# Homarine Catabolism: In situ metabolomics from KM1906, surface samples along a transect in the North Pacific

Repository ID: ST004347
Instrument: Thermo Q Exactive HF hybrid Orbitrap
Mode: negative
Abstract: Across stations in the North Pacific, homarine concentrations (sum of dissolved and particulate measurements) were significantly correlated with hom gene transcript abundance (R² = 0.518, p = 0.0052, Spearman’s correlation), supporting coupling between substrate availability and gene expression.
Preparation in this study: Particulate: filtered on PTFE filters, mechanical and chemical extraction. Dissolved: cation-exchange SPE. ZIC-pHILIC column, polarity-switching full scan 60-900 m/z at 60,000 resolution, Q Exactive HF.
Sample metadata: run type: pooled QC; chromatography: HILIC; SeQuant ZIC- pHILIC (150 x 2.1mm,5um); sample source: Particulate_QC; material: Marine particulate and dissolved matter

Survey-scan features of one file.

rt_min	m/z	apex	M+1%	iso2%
4.82	83.024	5.8e5	-	-
4.91	164.071	1.0e6	12	-
4.94	106.040	9.9e5	-	-
4.96	83.024	4.5e5	-	-
4.98	89.023	6.1e5	-	-
5.04	80.964	4.7e5	-	-
5.05	61.987	2.8e6	-	-
5.14	106.040	1.2e6	-	-
5.14	89.023	8.1e5	-	-
5.17	61.017	4.9e5	-	-
5.19	61.987	3.0e6	-	-
5.19	268.946	8.2e5	-	-
5.23	214.080	5.1e5	-	-
5.27	61.987	2.9e6	-	-
5.27	346.924	6.2e5	19	-
5.31	79.956	4.4e5	-	-
5.33	106.040	2.9e6	-	-
5.33	83.024	8.5e5	-	-
5.33	109.040	4.8e5	-	-
5.33	107.035	4.2e5	-	-
5.36	94.980	2.7e7	-	-
5.40	256.237	4.8e5	-	-
5.43	61.987	3.2e6	-	-
5.46	214.080	5.5e5	-	-
5.52	61.987	3.2e6	-	-
5.54	106.040	1.2e6	-	-
5.61	152.002	4.4e5	-	-
5.63	61.987	3.0e6	-	-
5.64	136.040	8.1e5	8	-
5.67	172.007	9.6e5	10	-
5.67	139.058	8.4e5	-	-
5.69	89.023	6.8e5	-	-
5.74	96.976	8.3e5	-	-
5.83	111.019	9.0e5	-	-
5.84	243.062	4.5e5	15	-
5.87	111.019	1.1e6	4	-
5.89	89.023	7.9e5	-	-
5.95	111.019	1.1e6	-	-
6.03	61.987	3.0e6	-	-
6.13	172.957	1.8e6	-	-
6.13	106.040	8.5e5	-	-
6.13	154.947	8.4e5	-	-
6.15	124.990	9.3e5	-	-
6.20	106.040	1.8e6	-	-
6.23	61.987	3.1e6	-	-
6.26	214.080	4.4e5	-	-
6.40	128.034	1.0e6	-	-
6.43	126.986	8.7e5	-	-
6.43	83.024	7.2e5	-	-
6.44	96.976	8.0e5	-	-
6.46	376.934	8.3e5	-	-
6.46	135.030	4.5e5	-	-
6.51	124.990	2.1e7	3	5
6.51	95.979	1.3e6	-	-
6.54	106.040	2.2e6	-	-
6.54	96.959	1.5e6	-	-
6.58	135.944	5.9e5	-	-
6.60	130.086	1.3e6	-	-
6.67	128.034	4.2e6	-	-
6.67	298.957	9.3e5	-	-
6.69	126.986	9.1e5	-	-
6.69	80.964	6.5e5	-	-
6.70	130.086	1.4e6	8	-
6.70	96.976	8.3e5	-	-
6.72	61.017	7.0e5	-	-
6.72	226.083	4.8e5	-	-
6.72	106.980	4.6e5	-	-
6.78	79.956	6.3e5	-	-
6.79	130.086	1.1e6	-	-
6.81	76.969	3.7e6	-	-
6.81	61.987	3.1e6	-	-
6.84	106.040	2.3e6	-	-
6.84	83.024	8.5e5	-	-
6.84	109.040	4.5e5	-	-
6.84	107.035	4.4e5	-	-
6.85	139.016	5.3e5	-	-
6.91	126.986	1.1e6	-	-
6.96	126.986	9.1e5	-	-
7.02	74.993	6.1e5	-	-
7.02	214.081	4.7e5	-	-
7.05	95.979	1.3e6	-	-
7.13	140.918	7.6e5	-	-
7.19	140.918	1.3e6	-	-
7.23	96.976	8.7e5	-	-
7.25	61.017	4.9e5	-	-
7.26	214.080	4.6e5	-	-
7.32	106.040	1.7e6	-	-
7.32	83.024	6.4e5	-	-
7.32	107.035	4.6e5	-	-
7.38	61.017	4.3e5	-	-
7.49	178.072	1.0e6	-	-
7.52	61.987	1.4e6	-	-
7.52	116.071	9.1e5	-	-
7.54	214.080	4.5e5	-	-
7.63	254.882	4.7e6	-	-
7.63	252.884	4.4e6	-	-
7.63	266.090	9.0e5	12	-
7.67	78.918	6.5e7	-	-
7.70	106.040	1.0e6	-	-
7.72	80.916	7.6e7	-	-
7.72	61.995	7.4e6	-	-
7.73	267.074	9.0e5	-	-
7.76	140.918	4.2e6	-	-
7.82	142.916	4.6e6	-	-
7.82	140.918	4.4e6	-	-
7.82	74.993	9.9e5	-	-
7.82	214.081	4.7e5	-	-
7.85	264.737	2.8e6	-	-
7.88	266.735	1.3e6	9	9
7.88	95.979	1.3e6	-	-
7.88	178.844	6.6e5	-	-
7.88	180.842	5.9e5	-	-
7.90	260.741	8.6e5	14	-
7.91	262.739	2.7e6	14	-
7.91	61.017	5.2e5	-	-
7.97	214.080	4.8e5	-	-
7.99	62.996	5.6e6	-	-
7.99	96.976	8.0e5	-	-
8.00	107.035	5.0e5	-	-
8.02	136.040	5.1e5	-	-
8.03	74.993	1.2e6	-	-
8.05	214.081	4.9e5	-	-
8.06	61.987	1.2e6	-	-
8.06	332.860	1.2e6	-	-
8.06	330.862	1.2e6	-	-
8.09	96.976	7.8e5	-	-
8.11	90.970	4.3e5	-	-
8.20	61.017	4.4e5	-	-
8.23	106.040	1.5e6	-	-
8.23	96.976	8.2e5	-	-
8.23	83.024	5.5e5	-	-
8.23	242.078	4.3e5	-	-
8.25	96.969	5.0e5	-	-
8.32	96.976	6.7e5	-	-
8.35	83.024	7.5e5	-	-
8.35	253.884	4.8e5	-	-
8.37	255.882	5.3e5	-	-
8.44	153.039	1.3e6	6	-
8.46	150.041	2.5e6	6	-
8.47	74.993	7.7e5	-	-
8.52	130.888	8.8e5	-	-
8.56	162.840	4.7e5	-	-
8.59	160.842	8.4e5	-	-
8.61	61.987	1.2e6	-	-
8.61	180.826	9.9e5	-	-
8.61	98.966	7.7e5	-	-
8.61	92.927	7.6e5	-	-
8.61	218.896	6.6e5	-	-
8.61	158.844	4.6e5	-	-
8.62	182.824	1.8e6	-	-
8.64	151.025	1.5e6	-	-
8.64	134.894	1.2e6	-	-
8.64	184.822	9.1e5	-	-
8.64	358.856	4.2e5	23	-
8.65	140.918	9.6e5	-	-
8.67	98.966	8.6e5	-	-
8.67	374.869	6.5e5	37	106
8.67	356.858	4.5e5	-	-
8.67	216.791	4.3e5	-	-
8.68	106.040	2.0e6	-	-
8.68	218.789	8.7e5	12	78
8.68	83.024	6.0e5	-	-
8.68	107.035	4.2e5	-	-
8.73	155.910	1.1e6	-	-
8.73	157.908	9.5e5	-	-
8.73	96.976	5.4e5	-	-
8.74	172.841	1.2e6	14	-
8.74	92.927	9.0e5	-	-
8.76	174.839	1.9e6	13	58
8.76	131.889	6.3e5	-	-
8.76	110.925	5.5e5	-	-
8.79	129.892	7.4e5	-	-
8.83	136.891	4.3e5	-	-
8.86	96.976	4.1e5	-	-
8.88	98.966	1.0e6	-	-
8.89	110.925	7.6e5	-	-
8.91	129.892	9.9e5	-	-
8.92	209.934	5.5e5	-	-
8.95	208.934	4.9e6	-	-
8.95	131.889	1.0e6	-	-
8.95	155.910	9.1e5	-	-
8.95	331.919	5.8e5	-	-
8.95	244.083	5.6e5	-	-
8.95	246.057	5.6e5	-	-
8.95	288.909	5.4e5	-	-
8.98	61.987	1.1e6	-	-
8.98	83.024	6.4e5	-	-
9.00	106.040	2.9e6	6	-
9.00	210.931	2.0e6	-	-
9.00	95.979	6.1e5	-	-
9.02	107.035	5.2e5	-	-
9.02	132.056	4.6e5	-	-
9.03	286.912	1.2e6	-	-
9.03	155.001	9.7e5	-	-
9.03	232.925	7.2e5	-	-
9.05	312.909	1.4e6	-	-
9.09	314.906	6.5e5	-	-
9.15	129.892	1.2e6	-	-
9.17	70.945	5.2e5	-	-
9.17	133.886	4.2e5	-	-
9.20	282.085	5.3e5	-	-
9.21	106.040	1.4e6	-	-
9.21	329.923	5.5e5	-	-
9.24	330.919	2.2e6	-	-
9.24	318.061	4.5e5	12	39
9.27	332.916	9.5e5	-	-
9.29	72.942	5.2e5	-	-
9.30	61.987	9.2e5	-	-
9.35	258.921	9.5e5	-	-
9.37	112.922	8.9e5	-	-
9.38	72.942	6.0e5	-	-
9.38	95.979	4.2e5	-	-
9.43	61.987	1.0e6	-	-
9.52	72.942	7.0e5	-	-
9.56	291.067	7.6e5	13	-
9.59	106.040	1.1e6	-	-
9.61	289.070	2.2e6	11	2
9.63	92.927	1.7e6	-	-
9.66	61.987	9.3e5	-	-
9.79	155.001	3.6e6	-	-
9.79	61.987	9.6e5	-	-
9.79	133.886	4.8e5	-	-
9.81	198.954	6.6e5	-	-
9.84	87.972	5.7e5	-	-
9.90	87.972	6.5e5	-	-
9.97	244.083	2.2e6	12	-
10.09	106.040	1.4e6	-	-
10.09	94.924	1.2e6	-	-
10.09	142.972	1.0e6	-	-
10.18	61.987	9.6e5	-	-
10.34	289.070	2.6e6	12	34
10.37	217.048	9.8e5	9	32
10.40	106.040	7.8e5	-	-
10.43	167.013	1.6e6	-	-
10.50	74.939	5.0e5	-	-
10.59	154.017	1.2e6	-	-
10.61	106.040	5.8e5	-	-
10.64	61.987	8.7e5	-	-
10.64	74.939	5.4e5	-	-
10.68	167.020	1.9e6	6	-
10.70	245.043	1.9e6	9	-
10.71	197.973	8.5e5	-	-
10.71	125.945	5.7e5	-	-
10.71	74.939	5.5e5	-	-
10.71	123.948	5.1e5	-	-
10.73	248.979	4.3e5	-	-
10.74	61.987	9.9e5	-	-
10.77	286.107	6.5e5	-	-
10.80	61.987	1.0e6	-	-
10.80	236.114	4.8e5	8	-
10.82	142.972	2.1e6	-	-
10.82	195.976	1.7e6	-	-
10.82	838.007	5.4e5	35	43
10.82	356.983	4.1e5	-	-
10.83	70.945	3.6e6	-	-
10.83	72.942	2.8e6	-	-
10.83	140.975	2.3e6	-	-
10.83	87.972	1.8e6	-	-
10.83	193.979	1.4e6	-	-
10.85	89.969	1.2e6	-	-
10.85	144.969	7.6e5	-	-
10.85	74.939	6.1e5	-	-
10.85	125.945	5.5e5	-	-
10.85	123.948	5.2e5	-	-
10.85	303.980	4.4e5	-	-
10.85	462.990	4.1e5	-	-
10.86	329.483	5.2e5	-	-
10.89	135.029	1.0e6	-	-
10.91	61.987	9.7e5	-	-
10.98	62.996	5.5e5	-	-
11.00	148.863	6.5e5	-	-
11.01	146.866	2.1e6	-	-
11.01	144.869	2.0e6	-	-
11.01	94.924	1.1e6	-	-
11.01	126.903	7.7e5	-	-
11.03	130.888	6.0e7	11	41
11.03	128.891	5.4e7	13	-
11.03	134.883	4.4e6	6	6
11.03	155.059	5.6e5	-	-
11.04	124.006	6.7e6	2	4
11.04	110.925	5.0e6	12	75
11.04	61.987	1.1e6	-	-
11.04	155.910	8.1e5	-	-
11.04	114.919	7.9e5	-	-
11.04	157.908	7.1e5	-	-
11.04	215.033	6.8e5	13	42
11.06	96.969	5.5e6	2	45
11.06	206.846	7.1e5	-	-
11.06	188.879	6.6e5	-	-
11.06	217.930	5.8e5	-	-
11.06	168.916	5.4e5	20	70
11.06	219.927	5.4e5	-	-
11.06	186.882	5.2e5	-	-
11.06	208.843	4.7e5	-	-
11.06	204.848	4.6e5	-	-
11.07	92.959	1.9e6	11	46
11.07	134.894	6.9e5	-	-
11.07	108.936	5.4e5	-	-
11.07	150.950	4.6e5	-	-
11.09	170.833	1.3e6	-	-
11.09	168.836	8.4e5	-	-
11.09	172.830	7.2e5	-	-
11.09	106.040	6.9e5	-	-
11.10	128.032	5.6e5	-	-
11.13	132.983	2.4e6	-	-
11.13	76.990	1.2e6	-	-
11.13	134.981	6.7e5	15	-
11.13	133.984	6.5e5	-	-
11.13	190.974	5.9e5	-	-
11.15	74.993	7.9e6	-	-
11.15	148.961	8.2e5	-	-
11.15	95.975	4.4e5	-	-
11.16	280.104	4.1e5	13	-
11.18	90.970	3.0e6	-	-
11.18	318.096	8.9e5	12	-
11.19	267.073	4.0e6	11	2
11.19	61.987	1.8e6	-	-
11.19	145.061	1.4e6	7	-
11.19	75.993	1.0e6	-	-
11.19	171.006	1.0e6	-	-
11.19	331.115	4.8e5	14	-
11.21	133.984	5.9e5	10	-
11.25	95.979	4.8e5	-	-
11.32	165.019	1.6e6	9	-
11.33	121.029	6.8e5	9	-
11.36	115.003	5.8e5	-	-
11.39	134.960	6.1e5	-	-
11.41	211.038	1.1e6	-	-
11.42	214.048	1.9e6	6	-
11.44	208.934	1.8e6	-	-
11.44	96.976	6.8e5	-	-
11.44	286.912	4.9e5	-	-
11.45	94.980	1.8e7	-	-
11.45	210.932	7.2e5	-	-
11.47	61.987	2.0e6	-	-
11.48	95.979	9.5e5	-	-
11.50	134.960	7.0e5	-	-
11.51	232.925	5.1e5	-	-
11.55	132.056	5.5e5	-	-
11.56	172.957	2.8e6	-	-
11.56	154.947	1.1e6	-	-
11.58	76.969	2.7e6	-	-
11.58	351.041	8.7e5	-	-
11.61	61.017	4.5e5	-	-
11.67	353.150	4.5e6	-	-
11.67	106.040	2.4e6	-	-
11.67	341.109	1.3e6	12	-
11.67	389.127	8.2e5	-	-
11.67	96.976	6.7e5	-	-
11.68	352.146	5.8e5	-	-
11.71	106.040	2.9e6	6	-
11.71	107.035	9.0e5	-	-
11.71	83.024	8.7e5	-	-
11.71	109.040	7.7e5	-	-
11.71	145.051	4.7e5	-	-
11.71	91.029	4.6e5	-	-
11.76	194.997	5.8e5	-	-
11.79	95.979	9.2e5	-	-
11.79	186.025	9.1e5	-	-
11.79	102.055	8.2e5	-	-
11.80	146.045	6.7e6	-	-
11.80	61.987	1.7e6	-	-
11.80	128.034	9.3e5	-	-
11.80	96.976	6.8e5	-	-
11.82	317.055	1.6e7	11	4
11.85	106.040	2.9e6	6	-
11.85	107.035	7.9e5	-	-
11.85	83.024	6.3e5	-	-
11.85	91.029	4.3e5	-	-
11.85	147.048	4.1e5	-	-
11.86	96.976	6.4e5	-	-
11.89	75.993	6.8e5	-	-
11.91	106.040	1.8e6	-	-
11.95	95.979	9.0e5	-	-
11.95	75.993	8.1e5	-	-
11.95	109.040	4.8e5	-	-
11.98	106.040	1.1e6	-	-
12.01	61.987	1.6e6	-	-
12.05	75.993	7.2e5	7	-
12.06	96.976	6.0e5	-	-
12.08	106.040	2.2e6	-	-
12.08	107.035	6.4e5	-	-
12.08	109.040	5.5e5	-	-
12.11	61.987	1.7e6	-	-
12.12	80.964	4.2e5	-	-
12.17	132.029	6.2e5	-	-
12.20	134.960	6.9e5	-	-
12.21	61.017	6.2e5	-	-
12.21	121.043	4.1e5	-	-
12.23	61.987	1.6e6	-	-
12.24	96.976	6.0e5	-	-
12.24	214.080	4.2e5	15	-
12.27	134.981	4.6e5	-	-
12.30	106.040	3.3e6	5	-
12.30	61.987	1.7e6	-	-
12.30	107.035	1.0e6	-	-
12.30	145.051	4.9e5	-	-
12.30	91.029	4.8e5	-	-
12.32	95.979	8.7e5	-	-
12.32	83.024	8.3e5	-	-
